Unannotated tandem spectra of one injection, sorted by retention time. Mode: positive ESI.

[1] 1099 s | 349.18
349.18:100 256.19:5 281.91:5 221.17:5 161.02:5 161.92:4 345.42:4 306.26:4 349.02:4 301.33:4 171.08:4 142.91:3 151.10:3 304.92:3

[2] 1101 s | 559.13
559.13:100 559.38:53 226.95:9 429.58:5 557.39:5 494.19:5 523.92:5 340.93:4 556.98:4 140.06:4 296.94:4 427.27:4 534.68:4 537.53:4

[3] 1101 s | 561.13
559.13:100 561.13:60 559.38:42 561.39:10 344.01:5 321.68:5 500.30:5 360.13:4 491.29:4 362.92:4 135.00:4 276.81:4 158.96:4 226.95:4

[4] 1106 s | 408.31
221.17:100 250.18:96 266.17:26 178.12:24 251.18:22 267.18:22 220.17:19 248.16:17 222.17:17 268.18:16 206.15:16 406.30:16 70.31:15 236.16:14

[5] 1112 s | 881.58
881.57:100 217.11:56 200.95:43 728.15:31 251.09:25 608.87:25 466.59:25 469.94:24 402.96:23 559.26:23 877.60:23 517.42:22 362.92:21 337.25:21

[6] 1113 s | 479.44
479.44:100 461.43:32 321.32:26 441.30:20 462.42:18 463.45:15 409.15:14 477.34:13 365.03:12 472.89:12 322.33:11 326.05:11 115.07:11 230.56:11

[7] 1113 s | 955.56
887.57:100 888.57:46 889.56:28 952.82:19 955.56:18 953.82:17 818.99:16 203.85:13 385.13:11 641.98:11 930.32:10 165.01:10 381.22:9 465.21:9

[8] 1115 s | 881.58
881.58:100 200.95:21 540.92:18 251.15:17 401.94:17 337.85:16 135.01:16 605.88:16 226.95:16 227.96:16 265.96:16 865.06:15 295.70:14 388.29:14

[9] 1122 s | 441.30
441.30:100 439.41:6 438.28:6 184.30:5 109.67:5 52.94:5 226.95:5 422.35:5 313.10:4 303.20:4 390.55:4 395.94:4 399.14:4 407.23:4

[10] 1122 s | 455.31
455.31:100 455.28:33 455.24:16 453.32:16 244.39:12 389.17:11 435.22:11 207.14:11 371.18:11 141.13:11 134.68:10 435.37:10 213.44:10 453.44:10

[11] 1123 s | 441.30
441.30:100 438.25:9 371.17:6 439.38:5 421.34:4 381.04:4 315.15:4 226.97:4 299.06:4 166.09:4 423.36:4 376.84:4 352.19:4 422.37:4

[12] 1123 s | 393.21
393.21:100 129.61:7 391.20:7 116.27:7 367.19:7 386.35:6 366.94:6 319.20:6 322.68:6 132.23:6 279.10:5 285.85:5 313.18:5 346.17:5

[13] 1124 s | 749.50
749.50:100 441.29:12 301.21:11 476.19:11 193.10:10 174.95:10 749.66:10 469.33:8 421.89:8 200.95:8 371.22:8 400.16:8 217.11:7 362.93:7

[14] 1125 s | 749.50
749.50:100 129.99:10 92.74:10 371.17:10 47.67:9 151.16:9 252.97:9 430.83:9 745.76:9 135.63:8 477.20:8 573.18:8 361.47:8 570.86:8

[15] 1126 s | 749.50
749.50:100 349.17:10 430.92:9 453.86:9 130.00:9 362.92:8 745.68:8 298.93:8 447.89:8 745.42:8 468.82:8 163.14:7 309.98:7 446.87:7

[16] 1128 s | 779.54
779.54:100 777.23:15 226.95:14 158.96:11 302.93:11 500.41:11 69.32:10 147.00:9 453.92:9 779.23:9 507.86:9 267.39:8 304.88:8 217.10:8

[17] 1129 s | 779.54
779.55:100 641.15:14 226.95:13 777.22:13 573.18:11 779.23:10 634.89:9 267.08:8 647.27:8 267.90:8 337.14:8 359.88:8 257.32:7 300.97:7

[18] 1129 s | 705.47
705.48:100 226.95:30 498.90:16 158.96:14 184.89:14 430.92:13 566.89:11 362.92:10 703.50:10 291.26:9 688.70:9 416.30:8 315.17:8 387.29:8

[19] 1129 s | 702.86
226.95:100 430.91:56 294.94:22 158.96:20 362.93:20 77.15:15 420.97:14 699.55:13 585.88:12 158.65:12 387.27:12 88.75:12 688.65:12 189.05:11

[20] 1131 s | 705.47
705.48:100 226.95:26 430.91:23 227.95:9 158.96:9 338.89:8 435.14:7 68.89:7 685.64:7 701.54:7 321.39:6 293.18:6 111.12:6 301.22:6

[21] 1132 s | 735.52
735.52:100 430.92:8 226.95:7 369.20:7 732.73:6 620.96:6 629.39:5 552.01:5 357.16:5 123.12:5 718.61:5 125.41:4 533.85:4 422.89:4

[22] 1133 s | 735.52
735.52:100 158.96:13 430.91:12 226.95:9 442.30:9 735.64:9 623.02:8 245.92:7 311.92:7 519.15:7 91.79:7 215.12:7 329.22:7 422.04:7

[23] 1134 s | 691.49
691.50:100 226.95:6 158.97:6 438.05:4 689.64:4 525.42:4 691.38:4 263.16:4 281.85:4 658.92:4 489.90:4 177.06:3 581.46:3 659.26:3

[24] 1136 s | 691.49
691.50:100 226.95:11 691.60:4 688.47:4 687.33:4 158.97:3 688.37:3 217.11:3 566.90:3 682.45:3 309.99:3 217.09:3 478.39:3 556.87:3

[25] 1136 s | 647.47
647.47:100 226.96:26 644.46:15 301.21:10 637.81:10 484.82:10 645.49:10 128.87:9 216.09:9 514.15:9 442.07:9 501.54:9 351.16:8 216.92:8

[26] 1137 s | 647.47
647.47:100 226.95:13 362.92:6 217.10:6 430.91:5 158.96:5 129.99:5 433.34:5 645.46:5 614.40:5 612.57:4 84.06:4 448.91:4 644.50:4

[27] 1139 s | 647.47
647.47:100 226.95:7 217.10:7 430.91:6 362.93:5 228.96:5 66.76:5 645.44:5 255.24:4 647.57:4 502.10:4 160.13:4 420.22:4 79.02:4

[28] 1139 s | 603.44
603.44:100 173.08:15 226.95:10 430.91:9 601.44:9 70.14:8 415.26:8 548.52:8 362.93:8 505.62:7 469.93:7 600.38:7 492.82:7 321.26:6

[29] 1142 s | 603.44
603.44:100 226.95:6 173.07:6 129.99:4 362.94:3 469.91:3 601.45:3 228.95:3 430.93:2 603.73:2 333.95:2 391.87:2 261.20:2 216.37:2

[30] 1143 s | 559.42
559.42:100 158.96:3 557.43:3 559.30:3 317.93:2 233.08:2 356.59:2 262.33:2 476.67:2 556.71:2 467.80:2 542.36:2 557.50:2 122.06:2

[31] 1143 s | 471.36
471.37:100 469.32:44 226.95:21 265.96:16 200.95:12 166.64:10 343.06:10 412.97:9 446.78:9 468.27:9 129.99:8 422.98:8 471.24:8 327.19:8

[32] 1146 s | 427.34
427.34:100 226.95:13 158.96:4 427.22:4 326.99:3 306.90:3 420.87:3 296.94:3 260.88:3 189.39:3 326.12:3 118.24:3 228.55:3 355.74:3

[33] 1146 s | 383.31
383.31:100 383.23:5 383.15:5 275.86:4 222.71:4 123.59:4 298.67:4 315.26:4 340.36:4 209.99:3 323.47:3 298.91:3 367.79:3 292.83:3

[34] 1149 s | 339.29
339.29:100 337.14:11 74.38:4 243.72:4 272.82:4 284.30:4 327.78:4 233.74:3 339.23:3 281.82:3 93.03:3 339.16:3 337.09:3 217.53:3

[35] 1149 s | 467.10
467.10:100 265.96:32 129.99:22 467.30:20 466.82:19 131.00:17 304.14:17 311.12:17 403.86:15 329.25:14 353.09:14 226.96:14 413.21:14 464.36:13

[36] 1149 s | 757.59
339.28:100 226.95:31 340.29:23 441.30:14 755.72:10 339.12:9 757.59:8 172.44:8 757.73:8 184.07:8 329.24:8 754.71:8 755.66:8 269.05:7

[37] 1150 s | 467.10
467.10:100 265.96:13 315.87:11 198.98:11 465.37:11 223.64:11 425.32:10 226.95:9 467.30:9 372.23:9 103.43:8 389.30:8 431.97:8 449.21:8

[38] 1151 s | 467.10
467.10:100 226.95:11 465.42:9 173.08:9 265.96:8 441.26:6 235.01:6 254.02:5 467.38:5 467.28:5 94.60:5 129.99:5 374.94:4 158.96:4

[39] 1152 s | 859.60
441.30:100 442.30:26 226.95:18 441.20:11 443.30:10 857.17:9 859.57:9 430.91:8 362.93:7 384.45:7 218.11:7 595.88:7 161.12:7 98.42:6

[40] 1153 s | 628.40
628.41:100 226.95:23 624.62:19 625.63:12 578.25:12 628.05:10 605.42:9 628.63:9 113.81:9 625.57:9 144.08:9 129.99:9 214.19:9 459.29:9

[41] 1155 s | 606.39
606.39:100 603.40:52 441.30:27 473.11:26 372.95:19 470.92:19 604.42:18 401.34:17 453.94:17 589.70:17 62.05:16 130.00:16 265.99:16 266.97:15

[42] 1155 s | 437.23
437.23:100 437.39:39 421.36:33 357.36:24 371.17:23 232.13:18 320.86:18 183.13:17 357.27:17 345.80:17 358.35:17 374.03:17 211.13:16 388.66:15

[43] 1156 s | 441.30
441.30:100 371.16:4 439.24:3 420.92:2 438.40:2 439.28:2 373.23:2 88.83:2 192.03:2 391.78:2 313.26:2 324.41:2 439.46:2 303.95:2

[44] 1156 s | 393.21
393.21:100 275.38:10 223.60:10 61.01:9 194.45:9 158.95:8 315.56:8 196.86:7 318.39:7 308.91:7 375.31:7 149.02:7 391.27:7 391.32:7

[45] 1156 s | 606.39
606.39:100 604.42:24 603.41:15 603.90:13 173.08:9 226.64:7 74.05:7 603.61:6 604.54:6 558.68:6 606.68:6 264.93:6 471.37:6 401.95:6

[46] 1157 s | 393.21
393.21:100 391.19:9 323.07:8 206.11:7 393.15:7 331.17:7 316.96:7 131.75:6 388.20:6 307.04:6 374.95:6 393.09:6 392.86:5 226.96:5

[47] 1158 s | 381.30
381.30:100 107.97:12 379.27:7 364.21:6 118.48:6 173.90:6 313.16:6 186.90:5 207.02:5 238.49:5 282.90:5 370.78:5 242.43:5 243.03:5

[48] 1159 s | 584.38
584.38:100 226.95:29 447.91:16 582.44:14 343.16:14 157.11:13 149.15:12 582.38:11 539.89:10 584.48:10 311.94:10 584.03:9 537.92:9 581.21:9

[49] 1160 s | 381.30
381.30:100 158.98:6 261.70:6 200.95:6 205.59:5 226.95:5 366.37:4 378.42:4 381.19:4 379.21:4 73.21:4 161.73:4 284.30:4 302.52:4

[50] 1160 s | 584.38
584.38:100 226.95:18 243.94:13 253.05:10 584.55:9 188.10:9 582.76:9 177.12:8 166.09:8 451.23:8 156.99:8 74.29:8 254.14:8 463.76:7

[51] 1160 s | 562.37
562.37:100 226.95:27 430.92:23 559.51:21 559.38:18 560.51:17 560.38:15 498.90:14 426.94:13 501.16:12 560.45:12 195.00:12 551.52:10 559.88:10

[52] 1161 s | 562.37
562.37:100 559.50:13 430.91:13 226.95:12 158.96:8 559.38:8 362.94:7 294.94:6 560.40:6 560.52:6 559.89:5 556.96:4 562.05:4 525.34:4

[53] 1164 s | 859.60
441.30:100 442.30:37 226.95:24 158.97:15 362.94:12 313.02:11 855.69:11 108.93:11 243.94:10 651.88:10 118.94:10 379.20:9 349.20:9 386.26:9

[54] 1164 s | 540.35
540.36:100 442.30:16 129.99:15 441.30:15 515.89:13 276.15:11 265.96:10 173.07:9 250.11:9 499.93:9 133.08:9 279.17:8 540.44:8 226.95:8

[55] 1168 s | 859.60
441.29:100 226.95:44 243.94:15 442.30:15 447.90:15 856.18:12 499.38:12 199.52:11 856.49:11 200.97:11 783.28:11 855.71:11 270.98:10 418.05:10

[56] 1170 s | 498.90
226.95:100 496.32:53 497.33:27 362.93:24 158.96:20 455.30:17 496.82:15 363.93:14 433.01:12 119.31:12 163.23:11 339.24:10 382.25:10 456.32:9

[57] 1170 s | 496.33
226.95:100 496.33:58 158.97:31 430.91:17 362.92:17 457.13:11 455.31:11 228.96:10 227.95:10 493.38:10 61.60:9 496.45:9 440.28:8 94.39:8

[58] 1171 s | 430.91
226.95:100 227.96:15 311.30:14 294.94:12 362.92:8 218.10:8 158.97:7 178.13:7 257.54:7 260.07:7 184.89:6 295.09:6 430.78:6 106.82:6

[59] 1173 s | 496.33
496.33:100 226.95:67 362.93:38 158.96:25 294.94:19 455.32:15 430.91:15 228.95:12 493.43:12 139.20:10 179.55:9 358.13:9 373.20:9 165.53:8

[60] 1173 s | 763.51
763.52:100 226.95:13 760.55:11 515.87:9 337.14:9 419.99:8 443.21:8 244.84:8 256.96:8 357.16:8 107.97:8 471.12:8 330.14:8 242.93:7

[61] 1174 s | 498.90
496.33:100 226.95:53 496.83:28 497.32:26 158.96:26 294.94:16 362.93:13 462.24:11 499.26:10 455.30:9 54.64:9 461.36:8 90.98:8 450.36:8

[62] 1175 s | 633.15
633.15:100 226.95:60 362.93:46 430.92:29 631.43:19 158.97:18 294.94:10 448.91:7 431.91:7 56.74:6 498.90:6 602.35:6 205.63:6 633.42:6

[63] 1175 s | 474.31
474.32:100 471.36:16 471.33:14 351.71:9 200.96:9 232.12:9 401.92:9 448.38:8 393.21:8 188.10:8 238.80:7 474.51:7 472.34:7 61.03:7

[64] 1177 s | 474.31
474.32:100 472.40:6 471.32:6 472.33:4 463.31:4 472.28:4 362.96:4 447.42:4 84.30:4 134.08:4 94.54:3 465.18:3 470.82:3 474.38:3

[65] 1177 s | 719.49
719.49:100 226.95:16 699.63:11 333.21:10 447.92:10 596.87:10 227.96:9 243.93:9 443.26:9 445.96:9 515.88:9 583.88:9 401.93:9 372.17:8

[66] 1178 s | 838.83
226.95:100 566.89:73 702.86:61 634.86:51 362.92:46 430.91:34 568.89:21 498.90:21 838.56:20 703.01:17 441.30:15 437.19:14 770.85:14 839.20:14

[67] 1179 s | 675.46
675.46:100 226.95:20 675.67:16 158.96:16 430.91:14 217.11:13 200.96:12 671.60:12 605.39:11 529.47:11 634.06:11 255.98:10 348.54:9 215.30:9

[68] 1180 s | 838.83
226.95:100 430.92:59 158.96:38 702.87:38 566.89:35 498.90:26 294.94:25 634.88:24 838.60:24 838.86:17 838.77:15 305.69:15 703.88:15 362.92:15

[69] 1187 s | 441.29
441.30:100 371.16:19 438.25:10 408.26:7 171.21:6 188.09:6 216.42:6 408.78:6 177.12:6 371.00:6 107.37:6 285.74:5 238.97:5 335.12:5

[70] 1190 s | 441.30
441.30:100 438.24:12 395.87:11 337.27:10 97.94:8 439.31:8 94.00:8 96.83:8 158.97:8 371.19:7 438.42:7 439.37:7 348.44:7 379.91:7

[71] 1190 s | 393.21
393.21:100 248.70:8 265.97:8 391.25:7 389.30:7 304.92:7 315.07:7 220.95:7 322.97:7 112.88:6 111.27:6 336.67:6 94.14:6 185.01:5

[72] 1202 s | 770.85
226.95:100 498.90:58 362.93:52 430.91:50 634.88:41 158.96:31 566.89:28 702.87:22 225.04:16 227.95:13 294.94:12 214.14:9 770.86:9 221.08:9

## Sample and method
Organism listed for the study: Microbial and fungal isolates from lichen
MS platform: maXis
Preparation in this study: Agar plugs extracted with 4:1 ethyl acetate-methanol plus 0.1% TFA, sonicated, dried, resuspended in acetonitrile; UHPLC Kinetex C18 with water/acetonitrile formic acid gradient, maXis Q-TOF, ESI positive, data-dependent MS/MS.
Study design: Microbial isolates (bacteria, fungi, cyanobacteria) were cultured from a Peltigera hymenina lichen on different agar media and extracted for LC-MS/MS. The data were co-networked with lichen scrape spectra to assign molecules to producer microbes.
Sample: material: agar culture extract
Dataset: Lichen isolates
